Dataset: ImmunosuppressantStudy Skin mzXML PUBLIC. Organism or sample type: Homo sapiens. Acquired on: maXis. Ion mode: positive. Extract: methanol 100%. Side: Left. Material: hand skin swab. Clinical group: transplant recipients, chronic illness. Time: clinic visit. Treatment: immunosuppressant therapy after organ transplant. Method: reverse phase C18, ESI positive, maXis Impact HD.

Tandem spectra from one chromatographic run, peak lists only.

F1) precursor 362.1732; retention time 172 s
Main peaks (15-100%): 181.050, 140.047, 182.054. Other peaks (0-15%): 109.065, 142.028, 283.098, 167.073, 155.070, 123.042, 269.080, 110.035, 94.036, 147.084, 161.059, 141.103, 169.095, 107.048, 197.096, 95.055, 189.088, 95.038, 104.054.

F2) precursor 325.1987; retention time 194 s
Main peaks (15-100%): 325.198, 133.064. Other peaks (0-15%): 137.060, 99.079, 157.099, 107.085, 135.083, 108.090, 306.213, 123.087, 200.068, 124.086, 125.099, 111.079, 135.117, 181.047, 84.040, 229.143, 103.053, 144.044, 149.098, 220.085.

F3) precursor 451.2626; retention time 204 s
Main peaks (15-100%): 451.264, 449.249, 449.210, 258.154, 239.097, 391.205, 161.098, 176.061, 163.115, 435.274, 316.076, 138.068, 151.070, 407.247, 83.049, 123.078, 207.098, 262.792, 139.079, 411.241, 148.120, 179.073.

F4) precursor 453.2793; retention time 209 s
Main peaks (15-100%): 453.282, 451.267, 451.234. Other peaks (0-15%): 393.228, 435.274, 161.105, 196.105, 268.087, 295.165, 435.229, 173.145, 165.138, 227.125, 335.144, 265.199, 433.257, 187.116, 194.132, 121.069, 129.070, 133.119, 137.057.

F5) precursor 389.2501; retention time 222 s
Main peaks (15-100%): 389.250, 227.128, 203.090. Other peaks (0-15%): 215.065, 205.118, 387.231, 249.093, 129.068, 125.097, 291.103, 159.046, 307.066, 309.075, 248.080, 121.065, 189.094, 277.141, 265.083, 219.083, 276.082, 231.077, 333.166.

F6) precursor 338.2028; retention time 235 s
Main peaks (15-100%): 336.184, 277.082, 125.096, 139.057, 157.108, 160.049, 179.070, 321.159, 146.997, 221.168, 147.115, 217.111, 319.187, 95.049, 137.059, 146.105, 171.061, 184.107, 206.073, 249.160, 267.129, 319.149.

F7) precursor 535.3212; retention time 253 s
Main peaks (15-100%): 535.320, 533.308, 419.237, 151.073, 533.268, 335.182, 205.086, 155.103. Other peaks (0-15%): 517.315, 231.135, 272.132, 168.071, 420.210, 177.053, 243.077, 267.126, 111.048, 245.136, 359.181, 500.310, 452.236, 491.266.

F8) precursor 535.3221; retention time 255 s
Main peaks (15-100%): 535.321, 533.301, 393.226, 137.062, 188.153. Other peaks (0-15%): 141.057, 141.091, 249.149, 251.125, 155.070, 167.065, 199.145, 419.237, 473.285, 135.084, 391.214, 421.256, 133.096, 351.228, 363.224, 417.226, 145.119.

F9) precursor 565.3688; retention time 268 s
Main peaks (15-100%): 565.370, 563.356, 245.143, 251.125, 563.289. Other peaks (0-15%): 351.177, 321.166, 349.160, 139.076, 177.056, 213.130, 267.155, 244.065, 221.122, 123.034, 454.284, 185.117, 202.121, 351.216, 353.677, 461.240, 330.107.

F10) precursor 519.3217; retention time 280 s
Main peaks (15-100%): 519.328, 517.315, 227.131, 157.085, 333.172. Other peaks (0-15%): 173.097, 125.059, 189.101, 207.134, 135.082, 377.230, 501.341, 123.042, 149.149, 499.232, 163.113, 239.127, 341.193, 319.192, 420.227, 159.116, 161.081.

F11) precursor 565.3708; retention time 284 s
Main peaks (15-100%): 565.369, 563.355, 177.057, 163.074. Other peaks (0-15%): 233.064, 169.115, 125.096, 127.075, 267.159, 193.085, 529.288, 363.208, 175.112, 563.442, 371.138, 395.201, 562.338, 110.108, 135.080, 219.102, 305.173, 448.272.

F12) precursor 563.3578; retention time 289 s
Main peaks (15-100%): 563.354, 561.340, 447.274. Other peaks (0-15%): 175.148, 125.097, 301.101, 189.110, 561.143, 217.116, 363.203, 159.106, 329.174, 414.665, 426.122, 561.288, 85.027, 309.161, 99.019, 349.168, 415.229, 560.322, 217.140.

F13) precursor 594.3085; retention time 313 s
Main peaks (15-100%): 311.126, 312.127, 189.113. Other peaks (0-15%): 142.937, 125.095, 227.127, 247.141, 127.075, 594.312, 592.322, 333.229, 245.140, 435.209, 313.125, 409.222, 225.130, 309.243, 398.252, 137.057, 329.103, 95.086, 295.148.

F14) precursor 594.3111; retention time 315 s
Main peaks (15-100%): 311.126, 312.130. Other peaks (0-15%): 189.109, 125.099, 181.080, 135.116, 211.097, 209.137, 591.297, 407.203, 329.135, 373.228, 159.116, 175.074, 97.063, 267.119, 591.347, 97.099, 227.123, 123.080, 160.054, 216.135.

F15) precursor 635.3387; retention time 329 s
Main peaks (15-100%): 635.339, 447.233, 249.111, 227.129. Other peaks (0-15%): 475.228, 397.213, 409.215, 229.119, 163.115, 355.158, 142.939, 167.068, 223.097, 411.206, 387.230, 97.028, 356.153, 371.245, 165.091, 415.237, 633.359, 105.054.

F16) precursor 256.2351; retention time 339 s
Main peaks (15-100%): 240.268, 226.251. Other peaks (0-15%): 203.877, 93.073, 241.267, 105.070, 103.053, 153.023, 240.047, 184.202, 212.243.

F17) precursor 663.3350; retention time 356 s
Main peaks (15-100%): 663.335, 624.441. Other peaks (0-15%): 219.131, 661.354, 437.214, 208.966, 109.103, 485.313, 89.060, 172.941, 543.384, 144.094, 225.133, 428.328, 216.156, 379.259, 229.155, 333.102, 396.153, 133.085, 159.118, 213.110.

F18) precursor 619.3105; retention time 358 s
Main peaks (15-100%): 619.311, 540.006, 393.972, 558.015, 477.986, 455.988, 475.992. Other peaks (0-15%): 125.103, 353.954, 541.005, 354.950, 413.981, 415.970, 411.980, 289.945, 290.925, 333.954, 499.357, 479.003, 456.987, 457.980, 227.128.

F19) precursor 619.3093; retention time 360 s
Main peaks (15-100%): 619.310, 540.008, 477.989, 558.012. Other peaks (0-15%): 475.992, 393.969, 189.110, 133.086, 499.359, 415.974, 277.216, 455.985, 331.957, 416.967, 457.977, 413.978, 351.967, 177.114, 239.087, 557.946, 149.022, 391.972.

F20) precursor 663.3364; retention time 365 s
Main peaks (15-100%): 663.336. Other peaks (0-15%): 184.074, 543.386, 109.097, 661.437, 419.248, 660.423, 171.101, 413.219, 118.122, 153.091, 293.209, 179.117, 544.393, 493.761, 562.270, 95.084, 251.201, 369.179, 467.348, 157.086, 195.097.

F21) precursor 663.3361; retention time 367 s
Main peaks (15-100%): 663.335. Other peaks (0-15%): 563.402, 543.386, 227.125, 661.441, 151.074, 89.061, 187.111, 300.208, 561.401, 583.383, 305.175, 661.320, 211.190, 341.861, 109.103, 139.069, 184.056, 173.088, 366.270, 370.283, 544.383.

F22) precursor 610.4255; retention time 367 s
Main peaks (15-100%): 531.386, 532.383, 533.393. Other peaks (0-15%): 89.060, 177.111, 531.298, 221.132, 227.130, 187.095, 271.203, 567.277, 184.077, 187.148, 285.284, 517.380, 109.063, 596.341, 199.095, 324.203, 193.157, 195.133, 257.083.

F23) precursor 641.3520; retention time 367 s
Main peaks (15-100%): 561.396, 562.400. Other peaks (0-15%): 123.080, 203.137, 227.128, 639.374, 563.405, 217.155, 435.301, 266.297, 427.187, 561.571, 215.135, 347.268, 255.149, 337.248, 433.261, 621.410, 303.171, 125.057, 207.129, 385.187.

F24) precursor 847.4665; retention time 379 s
Main peaks (15-100%): 847.464, 545.271, 751.515. Other peaks (0-15%): 373.350, 372.347, 728.420, 495.230, 164.113, 546.280, 139.146, 383.181, 227.131, 502.253, 752.517, 313.270, 547.270, 81.074, 184.072, 117.092, 501.254, 307.029, 385.293.

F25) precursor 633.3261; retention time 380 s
Main peaks (15-100%): 633.326. Other peaks (0-15%): 513.381, 291.230, 89.058, 133.084, 585.358, 193.121, 293.141, 397.221, 371.211, 86.095, 109.104, 163.120, 282.194, 95.092, 205.121, 247.118, 279.176, 319.228, 151.074, 235.154, 281.182.

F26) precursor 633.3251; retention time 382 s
Main peaks (15-100%): 633.325. Other peaks (0-15%): 319.221, 513.373, 247.205, 177.113, 133.085, 585.372, 553.365, 335.213, 134.091, 189.115, 273.135, 461.238, 514.382, 227.130, 445.263, 142.089, 221.124, 411.290, 291.227, 446.238, 123.082.

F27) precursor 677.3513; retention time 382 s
Main peaks (15-100%): 677.353. Other peaks (0-15%): 247.204, 177.114, 184.065, 347.221, 193.122, 365.192, 291.228, 133.079, 295.207, 365.299, 577.419, 292.173, 350.199, 675.396, 420.239, 434.267, 197.082, 449.250, 124.992, 165.090, 309.143.

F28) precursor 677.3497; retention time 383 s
Main peaks (15-100%): 677.349. Other peaks (0-15%): 675.406, 557.398, 577.417, 189.112, 381.222, 209.079, 227.124, 137.131, 424.297, 107.084, 354.160, 139.076, 165.129, 267.171, 134.107, 248.073, 659.369, 191.109, 453.254, 576.424, 157.105.

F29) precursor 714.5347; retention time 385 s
Main peaks (15-100%): 619.439, 115.075, 620.441, 157.121. Other peaks (0-15%): 711.434, 415.238, 355.237, 197.124, 407.297, 211.062, 171.100, 109.026, 227.128, 184.077, 217.088, 133.105, 171.079, 277.212, 421.182, 641.446, 293.216, 351.226.

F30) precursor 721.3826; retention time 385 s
Main peaks (15-100%): 719.491, 721.377. Other peaks (0-15%): 620.454, 121.100, 227.126, 619.449, 621.433, 325.273, 329.102, 149.098, 623.306, 278.187, 123.080, 314.103, 164.139, 317.107, 603.323, 301.166, 240.121, 419.174, 463.168, 189.132.

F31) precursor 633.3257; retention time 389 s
Main peaks (15-100%): 633.324. Other peaks (0-15%): 513.379, 631.419, 227.127, 514.384, 415.221, 149.097, 204.063, 188.104, 123.080, 245.155, 317.165, 333.227, 335.201, 366.167, 631.282, 280.161, 429.281, 177.126, 191.175, 271.121, 287.141.

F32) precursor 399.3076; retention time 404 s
Main peaks (15-100%): 309.279, 399.307, 310.282. Other peaks (0-15%): 311.287, 95.085, 99.044.

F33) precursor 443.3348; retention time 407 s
Main peaks (15-100%): 443.334. Other peaks (0-15%): 441.221, 122.070, 91.901, 133.088, 309.298, 193.149, 205.088, 428.341, 441.319, 324.337, 256.231.

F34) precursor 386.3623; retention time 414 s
Main peaks (15-100%): 297.279, 324.324, 311.293, 298.284. Other peaks (0-15%): 386.361, 156.081, 325.330, 298.201, 85.072, 135.119, 285.170, 191.186, 311.244, 81.069, 98.029, 123.080, 181.120, 296.793, 97.064, 110.101, 326.326, 329.152.

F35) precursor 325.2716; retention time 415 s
Main peaks (15-100%): 186.221, 187.224. Other peaks (0-15%): 184.203.

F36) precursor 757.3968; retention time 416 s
Main peaks (15-100%): 757.397, 357.151, 339.141. Other peaks (0-15%): 441.245, 358.155, 353.155, 167.031, 371.168, 340.146, 442.244, 427.229, 585.252, 195.098, 97.029, 655.329, 354.165, 423.233, 251.088, 586.256, 372.166, 167.070, 359.153.

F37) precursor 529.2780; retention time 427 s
Main peaks (15-100%): 529.279. Other peaks (0-15%): 142.940, 409.330, 410.322, 311.190, 497.361, 151.039, 317.208, 449.289, 161.099, 185.130, 203.034, 343.171, 373.186, 161.061, 179.204, 85.100, 265.209, 284.267, 363.118, 389.291, 159.116.

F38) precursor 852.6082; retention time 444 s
Main peaks (15-100%): 852.609. Other peaks (0-15%): 229.152, 850.540, 156.096, 849.578, 123.126, 117.090, 848.659, 311.241, 705.484, 307.280, 174.161, 848.456.

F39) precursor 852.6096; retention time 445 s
Main peaks (15-100%): 852.609. Other peaks (0-15%): 173.153, 117.091, 174.158.

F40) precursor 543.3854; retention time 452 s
Main peaks (15-100%): 543.387. Other peaks (0-15%): 285.266, 541.392, 541.337, 313.274, 541.254, 123.120, 233.127, 343.228, 271.151, 113.063, 105.074, 240.226, 333.218, 507.369, 197.099, 203.125, 407.193, 489.323, 191.178, 133.099, 257.042.

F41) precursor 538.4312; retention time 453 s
Main peaks (15-100%): 283.262, 284.265, 536.370, 393.220, 535.361. Other peaks (0-15%): 125.098, 127.110, 371.245, 536.327, 179.068, 327.252, 349.231, 142.046, 355.073, 211.096, 299.058, 191.102, 285.270, 313.271, 126.099, 407.197, 150.133.

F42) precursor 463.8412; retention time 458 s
Main peaks (15-100%): 447.291, 429.279, 371.238, 389.250, 165.087, 461.314, 329.228, 369.264, 448.299, 311.216, 232.204, 185.106, 215.124, 115.078, 331.208, 97.099, 117.092, 121.106, 166.060, 231.207, 286.186, 173.122.

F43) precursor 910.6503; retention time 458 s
Main peaks (15-100%): 910.652. Other peaks (0-15%): 173.154, 174.156, 909.133.

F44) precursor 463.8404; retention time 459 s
Main peaks (15-100%): 115.112, 429.282, 173.154, 351.251, 294.137, 387.272, 415.346, 427.289, 149.027, 178.125, 339.288, 99.081, 173.122, 159.143, 117.092, 371.246, 382.039, 273.109, 450.294, 385.257.

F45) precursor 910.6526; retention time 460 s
Main peaks (15-100%): 910.653. Other peaks (0-15%): 908.535, 357.146, 889.822, 173.154, 524.361, 549.369, 465.316, 500.288, 908.709, 743.531, 174.155, 387.070, 116.118, 292.221, 507.361, 115.110, 567.433, 165.164, 406.328, 417.183, 907.508.

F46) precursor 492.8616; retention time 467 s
Main peaks (15-100%): 369.263, 173.155, 331.202, 233.175, 117.091, 427.307, 387.267, 389.248, 485.346, 429.273, 174.142, 115.112, 160.125, 222.123, 115.075, 239.236, 175.131, 363.281, 373.247, 390.277.

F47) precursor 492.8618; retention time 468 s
Main peaks (15-100%): 173.154, 369.261, 117.091, 371.242, 115.111, 311.214, 447.294, 231.196, 445.304, 389.251, 370.269, 175.127, 309.164, 429.282, 255.159, 486.347, 251.135, 313.187, 125.094. Other peaks (0-15%): 219.120.

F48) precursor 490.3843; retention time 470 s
Main peaks (15-100%): 231.191, 117.092, 311.216, 389.252, 174.157, 173.153, 447.293, 175.134, 429.279, 427.296, 369.256, 115.114, 387.233, 199.168, 485.339, 430.293, 487.326, 115.075, 134.107, 197.116, 273.164, 488.325.

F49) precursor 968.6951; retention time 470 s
Main peaks (15-100%): 968.694. Other peaks (0-15%): 115.112, 173.151, 174.157, 965.745, 231.193, 964.738.

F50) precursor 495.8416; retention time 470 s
Main peaks (15-100%): 495.841. Other peaks (0-15%): 173.154, 369.259, 493.348, 429.288, 430.288, 427.301, 447.304, 487.318, 439.334, 255.164, 332.213, 447.276, 151.110, 165.089, 212.172, 488.329, 371.239, 117.087, 171.087, 329.229, 116.114.

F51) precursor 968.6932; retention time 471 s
Main peaks (15-100%): 968.695. Other peaks (0-15%): 964.746, 174.158, 966.936, 965.730, 173.152, 966.639, 965.624, 965.571, 964.659, 711.068, 116.109, 362.086, 399.247, 696.434, 954.955, 135.080, 156.103.

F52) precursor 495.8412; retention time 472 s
Main peaks (15-100%): 495.840. Other peaks (0-15%): 427.303, 447.308, 135.080, 493.344, 119.083, 209.120, 466.178, 121.100, 329.232, 445.316, 111.118, 147.080, 191.175, 269.147, 294.137, 485.276, 277.142, 95.049, 109.107, 306.202, 312.215.

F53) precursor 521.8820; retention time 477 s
Main peaks (15-100%): 117.093, 485.342, 173.153, 115.075, 313.201, 371.241, 505.327, 519.358, 429.282, 175.134, 369.259, 233.175, 231.197, 115.111, 311.218, 519.317, 347.294, 390.248, 486.341, 487.318, 361.158, 370.262.

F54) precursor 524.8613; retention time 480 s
Main peaks (15-100%): 524.862. Other peaks (0-15%): 173.154, 505.332, 115.111, 429.279, 371.235, 522.594, 389.248, 504.361, 255.152, 387.268, 445.312, 487.322, 369.261, 447.295, 185.133, 427.305, 311.217, 430.287, 312.223, 273.162, 117.092.

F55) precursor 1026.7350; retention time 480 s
Main peaks (15-100%): 1026.736. Other peaks (0-15%): 173.154, 115.112, 1022.781, 1023.786, 174.158, 175.160, 231.194.

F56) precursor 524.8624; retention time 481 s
Main peaks (15-100%): 524.862. Other peaks (0-15%): 173.155, 429.281, 313.202, 371.238, 447.293, 117.090, 331.210, 369.258, 487.323, 505.332, 506.332, 387.275, 115.112, 311.217, 370.261, 231.196, 522.594, 427.306, 389.250, 430.287.

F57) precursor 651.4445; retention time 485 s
Main peaks (15-100%): 651.444, 649.419, 211.093. Other peaks (0-15%): 491.341, 477.352, 221.156, 303.230, 649.940, 109.065, 175.079, 209.074, 493.360, 526.410, 228.139, 223.121, 195.099, 648.412, 183.103, 239.070, 253.104, 311.297, 269.244.

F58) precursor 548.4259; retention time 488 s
Main peaks (15-100%): 173.153, 115.111, 117.092, 175.132, 97.065, 125.095, 97.102, 369.261, 387.273, 231.192, 95.087, 118.090, 159.138, 174.158, 487.328, 197.975, 341.306, 191.065, 271.246, 311.220, 313.195, 388.273.

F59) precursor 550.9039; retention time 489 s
Main peaks (15-100%): 173.153, 115.111, 117.091, 371.240, 231.195, 429.282, 549.373, 445.307, 311.219, 505.334, 543.390, 369.261, 233.175. Other peaks (0-15%): 487.324, 389.252, 387.269, 430.286, 427.299, 447.290, 485.345, 255.157, 175.133.

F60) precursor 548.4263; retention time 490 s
Main peaks (15-100%): 173.154, 117.091, 115.112, 233.173, 371.241, 231.195, 369.258, 175.133, 429.282, 445.315. Other peaks (0-15%): 389.249, 447.295, 505.338, 311.216, 118.095, 255.156, 133.085, 313.196, 487.320, 174.158, 115.075, 387.272.

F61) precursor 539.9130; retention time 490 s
Main peaks (15-100%): 173.153, 115.113, 117.091, 371.238, 115.074, 387.273, 233.173, 175.133, 429.282, 231.197, 445.311, 369.263, 311.217, 427.303, 174.158, 503.355, 282.278, 349.256, 329.211. Other peaks (0-15%): 99.045, 487.329, 291.218.

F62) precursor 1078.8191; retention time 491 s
Main peaks (15-100%): 173.153, 1078.817, 231.194, 115.112, 117.091. Other peaks (0-15%): 175.133, 233.174, 174.158, 289.237, 232.196, 116.116, 291.216, 159.139, 347.279.

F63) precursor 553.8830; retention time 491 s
Main peaks (15-100%): 553.883. Other peaks (0-15%): 173.153, 369.259, 117.091, 551.391, 115.112, 311.222, 371.242, 231.197, 447.293, 505.339, 429.282, 503.357, 389.252, 506.336, 551.629, 331.206, 255.155, 485.340, 388.276, 428.305.
